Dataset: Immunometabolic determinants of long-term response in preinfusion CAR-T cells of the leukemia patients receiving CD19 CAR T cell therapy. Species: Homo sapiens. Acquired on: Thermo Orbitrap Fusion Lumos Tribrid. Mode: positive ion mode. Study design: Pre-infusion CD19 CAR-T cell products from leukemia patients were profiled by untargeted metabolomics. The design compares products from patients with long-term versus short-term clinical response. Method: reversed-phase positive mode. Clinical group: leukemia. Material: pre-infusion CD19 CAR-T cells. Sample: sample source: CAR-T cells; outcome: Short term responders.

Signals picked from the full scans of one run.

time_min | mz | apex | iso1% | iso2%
3.46 | 140.0705 | 1.6e5 | - | -
3.46 | 341.0180 | 1.5e5 | - | -
3.49 | 176.0918 | 5.5e5 | - | -
3.49 | 131.0523 | 3.6e5 | - | -
3.50 | 137.1324 | 1.3e6 | - | -
3.50 | 132.0655 | 4.4e5 | - | -
3.51 | 116.9661 | 8.6e5 | - | -
3.51 | 122.0964 | 6.2e5 | - | -
3.51 | 107.9504 | 3.6e5 | - | -
3.51 | 140.0705 | 1.7e5 | - | -
3.53 | 138.0659 | 1.6e5 | - | -
3.54 | 113.1072 | 7.0e5 | - | -
3.55 | 227.0223 | 1.3e6 | - | -
3.55 | 299.0795 | 1.1e6 | - | -
3.55 | 283.0305 | 1.0e6 | - | -
3.55 | 118.9426 | 9.3e5 | - | -
3.55 | 130.0498 | 7.0e5 | - | -
3.55 | 113.9636 | 5.7e5 | - | -
3.55 | 283.0481 | 3.8e5 | - | -
3.56 | 285.0097 | 8.7e5 | - | -
3.56 | 371.0736 | 5.2e5 | - | -
3.56 | 355.0440 | 1.8e5 | - | -
3.58 | 125.0363 | 6.5e5 | - | -
3.58 | 126.0549 | 5.4e5 | - | -
3.60 | 202.0883 | 1.6e5 | - | -
3.61 | 144.9612 | 2.0e5 | - | -
3.62 | 308.0817 | 1.5e5 | - | -
3.62 | 124.0393 | 6.8e5 | - | -
3.62 | 178.2860 | 2.8e5 | - | -
3.62 | 129.0546 | 2.0e5 | - | -
3.64 | 613.1590 | 2.3e5 | - | -
3.64 | 116.1069 | 2.2e5 | - | -
3.66 | 137.1324 | 1.2e6 | - | -
3.66 | 371.0793 | 4.2e5 | - | -
3.67 | 229.0016 | 6.9e5 | - | -
3.70 | 164.9480 | 2.2e5 | - | -
3.70 | 143.9969 | 1.9e5 | - | -
3.70 | 124.0586 | 1.7e5 | - | -
3.71 | 114.0548 | 4.9e5 | - | -
3.72 | 115.0501 | 4.2e5 | - | -
3.72 | 371.1369 | 2.0e5 | - | -
3.73 | 284.0304 | 2.3e5 | - | -
3.74 | 137.1324 | 1.3e6 | - | -
3.74 | 520.1394 | 4.8e5 | - | -
3.74 | 300.0797 | 1.9e5 | - | -
3.74 | 473.4412 | 1.8e5 | - | -
3.74 | 148.0394 | 1.7e5 | - | -
3.75 | 282.2217 | 1.8e5 | - | -
3.77 | 130.0498 | 6.9e5 | - | -
3.77 | 213.9227 | 2.8e5 | - | -
3.78 | 125.0363 | 7.3e5 | - | -
3.78 | 503.1075 | 4.1e5 | - | -
3.78 | 448.1183 | 1.9e5 | - | -
3.78 | 176.9807 | 1.7e5 | - | -
3.79 | 113.1072 | 6.3e5 | - | -
3.80 | 137.1324 | 1.1e6 | - | -
3.81 | 114.0549 | 5.4e5 | - | -
3.81 | 131.0523 | 3.7e5 | - | -
3.82 | 113.0345 | 8.6e5 | - | -
3.82 | 371.1236 | 4.9e5 | - | -
3.82 | 153.9559 | 1.8e5 | - | -
3.82 | 303.0202 | 1.5e5 | - | -
3.83 | 359.0286 | 4.3e5 | - | -
3.83 | 123.1168 | 3.1e5 | - | -
3.83 | 184.9857 | 1.7e5 | - | -
3.83 | 594.1583 | 1.7e5 | - | -
3.83 | 270.9753 | 1.7e5 | - | -
3.83 | 355.0959 | 1.6e5 | - | -
3.84 | 137.1324 | 1.1e6 | - | -
3.84 | 154.1308 | 1.6e5 | - | -
3.85 | 178.2840 | 3.4e5 | - | -
3.85 | 184.9694 | 2.6e5 | - | -
3.85 | 431.0861 | 1.9e5 | - | -
3.85 | 140.0705 | 1.6e5 | - | -
3.86 | 177.9562 | 2.5e5 | - | -
3.87 | 446.1206 | 8.6e5 | - | -
3.88 | 127.0390 | 7.1e5 | - | -
3.88 | 286.0096 | 2.0e5 | - | -
3.90 | 163.9402 | 1.0e6 | - | -
3.90 | 111.0552 | 4.6e5 | - | -
3.90 | 115.0865 | 4.5e5 | - | -
3.90 | 236.9388 | 1.5e5 | - | -
3.91 | 135.9453 | 1.3e6 | - | -
3.91 | 124.0393 | 7.3e5 | - | -
3.91 | 115.0501 | 4.4e5 | - | -
3.91 | 359.0643 | 3.1e5 | - | -
3.91 | 152.0473 | 2.4e5 | - | -
3.92 | 375.0776 | 3.8e5 | - | -
3.92 | 224.0682 | 3.3e5 | - | -
3.93 | 113.9636 | 7.8e5 | - | -
3.94 | 990.3487 | 8.9e5 | 61 | -
3.94 | 123.0804 | 5.8e5 | - | -
3.94 | 102.1277 | 5.5e5 | - | -
3.94 | 588.1101 | 4.2e5 | - | -
3.94 | 1069.3776 | 3.1e5 | 104 | -
3.95 | 158.0028 | 1.2e6 | - | -
3.95 | 269.0881 | 1.1e6 | - | -
3.95 | 186.9564 | 6.5e5 | - | -
3.95 | 152.0568 | 5.7e5 | - | -
3.95 | 130.0079 | 5.7e5 | - | -
